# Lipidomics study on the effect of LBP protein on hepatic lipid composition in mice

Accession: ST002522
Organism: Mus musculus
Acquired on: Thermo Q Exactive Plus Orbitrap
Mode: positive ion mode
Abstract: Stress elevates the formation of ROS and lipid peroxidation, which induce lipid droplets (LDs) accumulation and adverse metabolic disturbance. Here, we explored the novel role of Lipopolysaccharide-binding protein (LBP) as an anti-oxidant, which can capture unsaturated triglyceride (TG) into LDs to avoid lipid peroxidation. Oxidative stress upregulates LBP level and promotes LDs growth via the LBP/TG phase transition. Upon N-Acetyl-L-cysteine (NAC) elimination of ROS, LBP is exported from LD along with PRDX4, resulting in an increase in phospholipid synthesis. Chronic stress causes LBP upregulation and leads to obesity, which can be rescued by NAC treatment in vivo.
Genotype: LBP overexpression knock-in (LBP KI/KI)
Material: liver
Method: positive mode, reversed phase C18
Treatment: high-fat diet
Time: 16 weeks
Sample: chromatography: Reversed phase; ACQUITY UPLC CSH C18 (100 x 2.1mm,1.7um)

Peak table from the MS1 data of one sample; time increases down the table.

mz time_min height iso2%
1534.080 9.48 5.4e5 -
1554.057 9.48 4.5e5 -
625.522 9.48 4.2e5 -
908.472 9.48 2.7e5 -
880.748 9.48 2.2e5 -
907.775 9.48 1.6e5 -
820.460 9.48 1.4e5 -
464.376 9.48 8.2e4 -
846.544 9.50 9.1e5 -
717.594 9.50 7.7e5 -
603.538 9.50 6.5e5 -
202.144 9.50 5.4e5 -
793.588 9.50 3.3e5 -
1574.121 9.50 2.5e5 -
462.149 9.50 2.0e5 -
282.252 9.50 1.8e5 -
1594.084 9.50 1.8e5 -
241.144 9.50 1.2e5 -
211.170 9.50 9.2e4 -
836.608 9.52 7.4e5 -
933.547 9.52 7.0e5 -
819.071 9.52 6.2e5 -
1550.121 9.52 5.6e5 -
934.641 9.52 5.1e5 -
898.558 9.52 4.0e5 -
202.149 9.52 3.5e5 -
202.395 9.52 2.5e5 -
480.552 9.52 1.8e5 -
285.243 9.52 1.7e5 -
259.155 9.52 1.4e5 -
201.113 9.52 1.0e5 -
227.165 9.52 8.4e4 -
1590.149 9.55 1.7e6 84
828.626 9.55 1.0e6 -
795.578 9.55 1.0e6 -
843.638 9.55 6.2e5 -
411.771 9.55 6.1e5 -
864.529 9.55 5.1e5 -
891.547 9.55 4.8e5 -
884.514 9.55 4.7e5 -
